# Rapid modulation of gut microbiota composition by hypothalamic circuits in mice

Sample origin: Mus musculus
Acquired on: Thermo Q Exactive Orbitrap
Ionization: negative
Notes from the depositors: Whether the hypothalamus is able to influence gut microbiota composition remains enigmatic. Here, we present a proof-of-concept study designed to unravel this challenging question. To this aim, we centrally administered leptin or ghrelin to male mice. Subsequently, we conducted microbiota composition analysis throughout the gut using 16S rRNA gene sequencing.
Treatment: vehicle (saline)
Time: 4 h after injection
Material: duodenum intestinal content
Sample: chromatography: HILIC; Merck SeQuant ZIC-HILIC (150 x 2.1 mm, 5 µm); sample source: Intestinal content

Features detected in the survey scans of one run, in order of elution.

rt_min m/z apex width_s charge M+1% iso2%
14.34 138.0572 5.8e4 51 - - -
14.34 368.1942 5.8e4 19 - - -
14.34 173.0940 5.0e4 64 - - -
14.34 210.0706 4.9e4 67 - - -
14.34 309.0829 4.8e4 54 - - -
14.34 146.9245 4.1e4 58 - - -
14.34 144.0395 3.6e4 58 - - -
14.34 158.9796 3.4e4 39 - - -
14.34 257.0780 3.4e4 32 - - -
14.34 69.0094 3.0e4 55 - - -
14.34 512.2675 2.9e4 19 - - -
14.39 338.1834 2.1e5 16 - - -
14.39 182.9979 1.2e5 42 - - -
14.39 102.9578 1.1e5 55 - - -
14.39 229.0058 8.5e4 29 - - -
14.39 72.9933 7.1e4 141 - - -
14.39 340.1420 5.6e4 13 - - -
14.39 129.0318 5.3e4 42 - - -
14.39 118.0061 4.0e4 112 - - -
14.39 84.9437 4.0e4 26 - - -
14.39 132.0679 4.0e4 51 - - -
14.44 91.0275 3.8e5 45 - - -
14.44 267.1460 2.2e5 16 - - -
14.44 164.9486 4.6e4 29 - - -
14.50 401.1791 1.9e5 13 - - -
14.50 172.0625 4.3e4 151 - - -
14.50 217.0836 3.6e4 42 - - -
14.55 91.0225 8.8e4 26 - - -
14.55 112.0417 4.2e4 32 - - -
14.55 453.3046 3.7e4 80 - - -
14.60 411.1304 8.9e5 19 1 10 -
14.60 90.9817 2.4e5 22 - - -
14.60 594.1966 2.2e5 13 - - -
14.60 122.9866 1.8e5 16 - - -
14.60 229.0618 7.4e4 19 - - -
14.60 492.2571 7.3e4 13 - - -
14.60 280.0353 6.1e4 26 - - -
14.60 662.1851 5.0e4 13 - - -
14.60 194.0829 4.8e4 128 - - -
14.60 401.1014 4.3e4 22 - - -
14.60 181.0375 3.9e4 32 - - -
14.60 151.0412 3.1e4 42 - - -
14.66 274.0694 1.6e5 13 - - -
14.66 228.0765 1.5e5 13 - - -
14.66 479.1172 1.1e5 22 - - -
14.66 317.0103 1.0e5 16 - - -
14.66 78.9583 7.9e4 13 - - -
14.66 220.0329 7.5e4 29 - - -
14.66 291.0718 4.6e4 176 - - -
14.66 670.8146 4.2e4 19 - - -
14.66 91.0975 3.4e4 16 - - -
14.71 273.0199 4.9e5 32 1 8 -
14.71 218.0359 2.5e5 29 - - -
14.71 255.0098 1.2e5 26 - - -
14.71 310.9319 6.5e4 38 - - -
14.71 103.0048 6.1e4 77 - - -
14.71 78.9591 5.3e4 22 - - -
14.71 306.0414 4.5e4 22 - - -
14.71 259.0042 4.2e4 26 - - -
14.71 312.9290 4.1e4 51 - - -
14.71 283.2640 3.8e4 19 - - -
14.71 312.0256 3.5e4 22 - - -
14.71 271.2276 2.6e4 29 - - -
14.76 90.9809 3.7e5 22 - - -
14.76 245.0544 3.2e5 32 - - -
14.76 296.0516 2.2e5 32 - - -
14.76 296.9814 1.0e5 26 - - -
14.76 173.0100 8.3e4 115 - - -
14.76 272.0900 7.3e4 29 - - -
14.76 428.1210 6.5e4 22 - - -
14.76 507.1176 5.9e4 22 - - -
14.76 141.0318 3.9e4 128 - - -
14.76 313.0419 3.6e4 22 - - -
14.76 376.2786 2.1e4 16 - - -
14.81 267.1459 3.3e5 13 - - -
14.87 155.0474 1.5e5 70 - - -
14.87 364.0390 5.0e4 29 - - -
14.87 215.0333 3.8e4 13 - - -
14.87 130.9586 3.8e4 16 - - -
14.87 82.9465 3.3e4 64 - - -
14.92 146.9671 5.7e5 19 - - -
14.92 253.1305 4.0e5 13 - - -
14.92 129.9770 1.7e5 19 - - -
14.92 232.9317 1.6e5 29 - - -
14.92 329.2196 1.1e5 10 - - -
14.92 354.1787 1.1e5 10 - - -
14.92 320.1728 8.8e4 13 - - -
14.92 91.9910 6.7e4 45 - - -
14.92 145.0154 5.7e4 93 - - -
14.92 137.0467 4.5e4 54 - - -
14.92 165.0759 3.1e4 26 - - -
14.97 116.9299 5.5e4 22 - - -
14.97 269.0878 3.4e4 109 - - -
14.97 135.0462 3.1e4 38 - - -
15.03 280.0260 3.9e5 19 - - -
15.03 98.9654 1.3e5 16 - - -
15.03 88.9886 7.6e4 29 - - -
15.03 393.2146 6.1e4 13 - - -
15.03 165.0568 4.3e4 45 - - -
15.03 188.9825 4.0e4 38 - - -
